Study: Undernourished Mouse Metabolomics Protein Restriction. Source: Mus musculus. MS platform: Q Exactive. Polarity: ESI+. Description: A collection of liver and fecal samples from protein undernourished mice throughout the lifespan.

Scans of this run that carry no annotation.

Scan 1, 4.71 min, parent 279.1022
strong (>30%): 149.0278 201.0523 219.0632 279.1015
medium (5-30%): 173.0565
weak (<5%): 81.0263 91.0568 97.0673 105.0732 131.8883

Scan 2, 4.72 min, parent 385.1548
strong (>30%): 124.0795 180.1073 303.1793
medium (5-30%): 120.0845 138.0955
weak (<5%): 79.0567 81.0723 96.0837 108.0844 110.0995 121.0923 126.0967 134.1005 136.1165 162.0961 243.1570 260.0645 303.1446

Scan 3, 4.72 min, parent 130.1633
strong (>30%): 88.1148 130.1631
medium (5-30%): 57.0718 74.0259 74.0987 87.0067
weak (<5%): 78.0011 84.0468 84.0834 85.0676 89.9426 96.8963

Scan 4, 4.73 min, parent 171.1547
strong (>30%): 72.0466 83.0880 89.0736 171.1543
medium (5-30%): 55.0562 69.0721 89.9426 93.0728 97.0683 107.0889 111.0837 125.0999 130.9705 148.9814 153.0958
weak (<5%): 81.0721 108.0188

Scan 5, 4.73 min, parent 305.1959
strong (>30%): 180.1073
medium (5-30%): 67.0563 83.0879 108.0841 120.0844 121.0920 124.0793 138.0956 166.0919 305.1952
weak (<5%): 55.0561 58.0512 69.0619 72.1062 81.0723 93.0729 95.0885 110.0718 110.0999 126.0950 136.0797 162.0963 168.1062 170.9513 183.8271 245.1717

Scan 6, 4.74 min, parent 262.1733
strong (>30%): 57.0354 99.0834 113.0631 127.0792
medium (5-30%): 71.0512 81.0722 107.0884 109.0679 109.1045 111.0838 121.1048 123.0841 125.1004 135.0846 139.1159 167.1118 181.1280 185.1233 209.1231 216.7491 227.1345 245.1453
weak (<5%): 57.0717 59.0512 81.8896 85.0676 93.0731

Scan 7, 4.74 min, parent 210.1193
strong (>30%): 124.0795 210.1185
medium (5-30%): 95.0883 96.0838 110.0637 123.0844 164.1119 165.0957 192.1076
weak (<5%): 67.0564 68.0885 140.1114 156.0834 167.0995

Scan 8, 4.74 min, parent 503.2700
strong (>30%): 272.1362
medium (5-30%): 107.0524 138.0956 154.0910 254.1253 260.1357 366.1807 503.2708
weak (<5%): 79.0567 93.0727 94.0679 120.0843 136.0803 166.0914 194.1026 196.1179 200.1131 212.1133 213.1205 226.1298 257.1124 397.2249

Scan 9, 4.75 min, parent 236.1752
strong (>30%): 56.0514 86.0990 104.0737 236.1729
medium (5-30%): 85.9274 87.1024 95.9251 105.0762 106.0571 107.0556 133.1083 135.0878 171.1252

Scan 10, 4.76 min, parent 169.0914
strong (>30%): 81.0724 109.0682 123.0843
medium (5-30%): 67.0563 79.0566 95.0887 109.1042 111.0474 127.0793 141.1425 151.0440 169.0910
weak (<5%): 69.0355 85.0673 86.9580 99.0836 109.0313

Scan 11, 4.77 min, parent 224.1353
strong (>30%): 93.0727 165.0597 224.1349
medium (5-30%): 58.0671 60.0829 79.0566 91.0570 95.0519 113.9672 119.0529 121.0686 126.0256
weak (<5%): 53.0404 71.0511 72.9394 73.0669 77.0409 101.1012 103.0573 105.0480 141.9630 155.9793 159.9738 200.9791

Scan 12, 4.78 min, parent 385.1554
strong (>30%): 180.1074 303.1797
medium (5-30%): 120.0845 124.0795 138.0957
weak (<5%): 60.9473 79.0564 81.0726 92.1258 96.0840 136.0799 182.0867 243.1568 264.7587 341.2404

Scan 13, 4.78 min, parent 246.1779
strong (>30%): 81.0724 107.0887 109.0682 123.1205 135.0846 169.0911 193.1282 211.1392
medium (5-30%): 79.0568 83.0880 85.0673 95.0884 111.0473 119.0893 123.0844 125.1001 147.1210 165.1321 175.1171 183.1433 229.1148 229.1503
weak (<5%): 127.0793 141.0949 143.1108 151.1161 157.1066 187.1020

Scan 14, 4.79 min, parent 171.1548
strong (>30%): 72.0466 83.0880 89.0736 171.1544
medium (5-30%): 55.0562 89.9425 93.0727 107.0885 111.0834 125.0999 130.9703 148.9813 153.0955
weak (<5%): 72.9393 107.9540

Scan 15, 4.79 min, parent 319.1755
strong (>30%): 148.0802 166.0913 194.0871
medium (5-30%): 106.0684 124.0797 132.0846 134.0641 135.0721 273.1679 301.1638 319.1742
weak (<5%): 79.0567 93.0726 107.0762 108.0839 120.0842 121.1048 126.0952 136.0799 149.0882 168.1063 176.0757 178.0911 231.1557 259.1517 267.9862 291.1792 302.1113

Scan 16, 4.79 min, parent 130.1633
strong (>30%): 88.1147 130.1631
medium (5-30%): 57.0719 74.0259 74.0987 87.0068
weak (<5%): 71.9316 78.0010 84.0466 84.0835 85.0673 86.0989 89.9427 113.9671

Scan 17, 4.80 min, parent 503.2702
strong (>30%): 138.0956 272.1361 366.1806
medium (5-30%): 107.0524 154.0909 254.1254 260.1365 503.2701
weak (<5%): 79.0566 94.0681 120.0839 123.0724 134.1002 136.0800 166.0912 179.0997 186.0978 196.1179 198.0972 200.1127 212.1131 213.1205 226.1295 242.1245 257.1118 397.2241

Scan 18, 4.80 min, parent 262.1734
strong (>30%): 57.0355 99.0834 109.1045 113.0631 127.0792
medium (5-30%): 51.9922 57.8962 67.0563 69.0720 81.0724 88.0628 97.0679 101.0631 109.0681 111.0836 121.8947 126.0259 167.1113 181.1278 185.1221 206.0542 227.1350
weak (<5%): 50.0552

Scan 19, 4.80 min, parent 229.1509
strong (>30%): 81.0723 107.0886 109.0682 123.1204 135.0844 169.0911 193.1285
medium (5-30%): 55.0561 67.0564 79.0566 83.0881 85.0673 91.0565 95.0883 97.0678 105.0736 109.1046 111.0473 119.0889 123.0840 125.1002 143.1108 147.1211 165.1326 173.1241 175.1170 183.1441 229.1509

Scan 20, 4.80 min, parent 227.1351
strong (>30%): 109.0680 121.1048 123.0843 169.0911
medium (5-30%): 57.0355 67.0563 79.0566 81.0723 91.0569 93.0725 95.0883 97.0672 99.0469 99.0836 105.0731 107.0885 111.0475 113.0634 127.0795 135.0841 145.1058 149.1009 163.1162 167.1121 173.1019 191.1119 209.1232 227.1338

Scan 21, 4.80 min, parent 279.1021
strong (>30%): 149.0278 219.0633 279.1017
medium (5-30%): 173.0571 201.0524
weak (<5%): 57.0719 60.9987 95.0521 121.0320 204.0496 266.8854 273.1606

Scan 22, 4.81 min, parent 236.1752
strong (>30%): 56.0514 86.0988 104.0737 236.1725
medium (5-30%): 87.1026 105.0761 107.0554 133.1084 135.0876 171.1254
weak (<5%): 53.9518 57.0356 92.0119 112.1041 163.8264

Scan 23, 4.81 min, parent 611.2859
strong (>30%): 126.0259 478.2780
medium (5-30%): 55.0562 70.0677 83.9971 86.0989 105.0733 119.0894 123.0836 133.1054 171.1218 183.1225 208.0704 225.1695 229.1651 243.1818 335.2459 353.2582 394.2297 404.3301 407.7184 480.2740 496.2853 514.2976 568.8593

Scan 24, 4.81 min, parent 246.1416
strong (>30%): 81.0723 109.0682 123.1206 135.0845 169.0910 193.1279
medium (5-30%): 79.0564 83.0880 85.0672 107.0889 111.0472 123.0843 125.0998 127.0794 143.1108 147.1213 165.1325 175.1173 183.1440 211.1396 229.1136 229.1496
weak (<5%): 67.0563 95.0883 105.0725 119.0892 171.1069 187.1029

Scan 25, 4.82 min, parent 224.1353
strong (>30%): 93.0727 165.0595 224.1347
medium (5-30%): 58.0671 60.0828 79.0566 91.0570 95.0520 113.9669 119.0527 121.0685 159.9740
weak (<5%): 53.0404 71.0514 73.0671 93.9703 96.0330 96.9410 99.0472 105.0476 126.0259 141.9628 155.9796 190.0430 200.9788 213.7787

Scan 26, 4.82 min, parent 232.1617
strong (>30%): 109.1045 133.1052 151.1163 169.1274 215.1344
medium (5-30%): 67.0563 81.0723 91.0572 93.0727 105.0730 107.0888 109.0683 123.1204 179.1115 197.1229
weak (<5%): 52.9145 69.0357 69.0719 95.0880 99.0470 127.0797 137.1003 174.1330

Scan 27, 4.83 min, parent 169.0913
strong (>30%): 81.0724 109.0681 109.1045 123.0842
medium (5-30%): 67.0563 69.0718 79.0565 89.1198 95.0521 95.0884 107.0890 111.0474 127.0791 130.0604 133.1049 141.1425 151.0802 169.0915
weak (<5%): 69.0357 70.0669

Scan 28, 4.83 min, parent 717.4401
strong (>30%): 70.0673 72.0830 86.0990 120.0845 185.1704 229.1614
medium (5-30%): 84.0470 132.1059 181.1025 213.1661 249.1311 277.1256 360.2386 461.2897 489.2866
weak (<5%): 55.0561 183.1554 209.0984 219.1556 247.1517 315.2178 340.1953 358.2072 390.2144 404.1937 450.3116 505.2820 717.4395

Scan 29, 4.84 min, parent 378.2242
strong (>30%): 97.0679 163.1170 191.1123 209.1236 227.1347 343.1848
medium (5-30%): 67.0564 71.0513 79.0566 81.0724 93.0726 99.0469 107.0527 109.0680 111.0476 113.0633 121.1047 123.0834 125.0635 125.0999 135.1207 139.1156 145.1057 167.1114 173.1009 181.1278 289.1887 325.1726

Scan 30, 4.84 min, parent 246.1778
strong (>30%): 81.0723 109.0681 135.0845 169.0910 193.1281
medium (5-30%): 79.0565 83.0879 85.0674 91.0568 95.0885 105.0731 107.0888 111.0472 121.1045 123.0842 123.1211 125.0998 127.0791 147.1209 151.1163 165.1320 171.1066 175.1171 183.1438 211.1387 229.1138 229.1501
weak (<5%): 105.0982

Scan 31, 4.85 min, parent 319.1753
strong (>30%): 148.0801 166.0913 194.0871
medium (5-30%): 106.0683 124.0796 134.0642 135.0720 176.0763 273.1680 301.1636 319.1746
weak (<5%): 79.0566 93.0727 96.0839 107.0761 108.0840 120.0845 126.0952 132.0845 136.0795 138.0960 149.0888 150.0961 231.1558 237.7724 259.1511 291.1793 301.1319

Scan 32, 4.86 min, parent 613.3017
strong (>30%): 126.0259 337.2631 462.2806 480.2922 498.3039
medium (5-30%): 81.0725 95.0886 105.0730 107.0890 109.1045 119.0892 131.0895 133.1056 145.1057 157.1061 159.1219 171.1217 183.1221 185.1382 199.1543 208.0700 209.1387 213.1703 225.1710 227.1489 227.1861 319.2511 516.3136

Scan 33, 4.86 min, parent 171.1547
strong (>30%): 72.0466 83.0880 89.0737 171.1543
medium (5-30%): 55.0562 89.9425 93.0728 107.0887 107.9538 111.0837 125.0999 130.9704 148.9814
weak (<5%): 67.0562 69.0720 79.0566 84.9579

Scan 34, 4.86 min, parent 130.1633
strong (>30%): 88.1147 130.1630
medium (5-30%): 57.0718 74.0259 74.0986 87.0066
weak (<5%): 67.0563 77.8726 78.0011 84.0468 84.0834 85.0671 85.1002 86.0990 113.9671 116.8775

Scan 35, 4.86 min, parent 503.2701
strong (>30%): 107.0524 138.0956 272.1362 366.1806
medium (5-30%): 154.0913 254.1238 260.1357 503.2702
weak (<5%): 53.0274 79.0566 94.0679 95.0515 120.0845 136.0802 166.0918 170.7873 179.0995 198.0960 200.1129 212.1129 257.1119 268.8629 391.6588 397.2249

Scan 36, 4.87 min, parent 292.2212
strong (>30%): 71.0513 87.0467 99.0471 117.0581 239.1716
medium (5-30%): 55.0562 57.0355 67.0563 69.0720 79.0565 81.0722 83.0880 91.0570 95.0885 97.0677 99.0834 105.0730 109.1045 113.0633 115.0422 119.0890 123.0843 125.0632 133.1050 137.1006 175.1532 203.1491 221.1606

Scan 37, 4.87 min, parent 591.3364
strong (>30%): 343.1753 591.3349
medium (5-30%): 136.0798 164.0755 180.1073 211.1294 225.1453 466.2467
weak (<5%): 120.0844 124.0793 162.0960 210.1207 224.1369 239.1613 265.1407 269.1361 283.1525 285.1685 344.1818 467.2543

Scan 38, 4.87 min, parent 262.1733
strong (>30%): 111.0474 163.1168 181.1276 191.1129 227.1342
medium (5-30%): 55.0199 57.0355 67.0562 79.0566 81.0723 83.0516 83.0879 85.0675 93.0726 97.0677 99.0833 107.0885 109.0680 109.1049 111.0836 113.0630 121.1046 127.0792 135.1209 145.1054 153.1321 173.1000 209.1228

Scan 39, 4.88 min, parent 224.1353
strong (>30%): 93.0727 165.0596 224.1347
medium (5-30%): 58.0671 60.0828 79.0566 91.0570 95.0518 113.9672 119.0530 121.0685
weak (<5%): 51.9429 53.0405 56.9918 73.0667 77.0407 103.0571 105.0481 126.0260 131.8925 141.9628 155.9796 159.9742 200.9783

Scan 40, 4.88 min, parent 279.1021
strong (>30%): 149.0279 219.0636 279.1016
medium (5-30%): 173.0569 201.0523
weak (<5%): 57.0717 67.0562 101.0833 111.0478 121.0323 129.0738 137.0984

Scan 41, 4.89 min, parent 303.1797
strong (>30%): 124.0795 180.1073
medium (5-30%): 96.0837 120.0842 121.0923 138.0954 303.1788
weak (<5%): 67.0563 79.0565 81.0598 81.0722 91.0570 93.0733 95.0882 97.0680 101.0624 107.0530 109.0684 110.1000 123.0839 134.1012 136.1166 137.0638 162.0956 225.1741 243.1569

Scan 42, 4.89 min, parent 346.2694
strong (>30%): 60.0464
medium (5-30%): 67.0563 97.0679 97.1043 105.0728 109.1045 126.0257 139.1160 142.1267 160.1378 173.1225 346.2671
weak (<5%): 55.0562 69.0721 81.0723 85.0676 107.0889 109.0681 123.0840 133.1050 169.0911 211.1400 214.1490 232.1615 282.1239 293.1821 293.2198 329.1703

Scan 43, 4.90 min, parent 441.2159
strong (>30%): 145.0329 177.0601 265.1625
medium (5-30%): 117.0373 149.0640 441.2151
weak (<5%): 67.9496 72.0829 83.9074 89.0412 248.1347 250.2081 291.1448 413.8034

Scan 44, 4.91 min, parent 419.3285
strong (>30%): 57.0719 71.0878 85.1037 149.0278
medium (5-30%): 57.0482 127.1519 220.8512 350.3775 402.3716
weak (<5%): 55.0562 96.9723

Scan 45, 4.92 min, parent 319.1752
strong (>30%): 148.0802 166.0914 194.0872
medium (5-30%): 106.0684 124.0796 132.0848 134.0642 176.0760 273.1677 301.1636 319.1752
weak (<5%): 79.0569 81.0724 93.0727 95.0886 107.0761 108.0840 120.0846 126.0952 135.0720 136.0800 149.0880 150.0964 177.0844 231.1550 259.1534 291.1800 301.1947

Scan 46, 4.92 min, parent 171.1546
strong (>30%): 72.0467 83.0881 89.0737 171.1545
medium (5-30%): 55.0562 69.0721 89.9427 93.0730 111.0839 125.1001 130.9702 148.9819
weak (<5%): 107.9541 153.0958 165.9321

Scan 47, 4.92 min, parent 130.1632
strong (>30%): 88.1148 130.1631
medium (5-30%): 57.0718 74.0259 74.0988 84.0833 87.0067
weak (<5%): 71.9314 78.0009 82.0372 84.0471 86.0988 89.9425 91.0984 113.9674

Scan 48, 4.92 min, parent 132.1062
strong (>30%): 86.0990
medium (5-30%): 69.0720 88.0069 89.0047 97.0125 98.0101
weak (<5%): 79.0014 115.9679 116.9754 117.9637 128.0070 132.1059

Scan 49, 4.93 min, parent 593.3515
strong (>30%): 285.1683 343.1754 344.1827 593.3506
medium (5-30%): 136.0800 164.0757 180.1073 211.1292 212.1372 225.1453 270.1443 271.1521 283.1523 468.2626 469.2716
weak (<5%): 55.0562 83.0880 108.0838 120.0840 121.0926 126.0949 166.0913 179.0994 226.1513 269.1369 284.1588 325.1649 345.1820

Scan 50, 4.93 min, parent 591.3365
strong (>30%): 343.1753 591.3352
medium (5-30%): 136.0799 164.0756 211.1293 225.1454
weak (<5%): 162.0962 180.1074 224.1374 239.1611 265.1408 269.1363 283.1525 344.1824 466.2477 467.2558

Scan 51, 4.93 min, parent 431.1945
strong (>30%): 306.1063
medium (5-30%): 172.0802 173.0885 214.0929 242.0884
weak (<5%): 51.9744 53.9309 66.0665 67.0566 70.9400 72.0539 79.0571 81.0723 144.0854 158.1023 164.0762 171.0733 186.0972 204.1073 228.0734 232.1031 288.0958
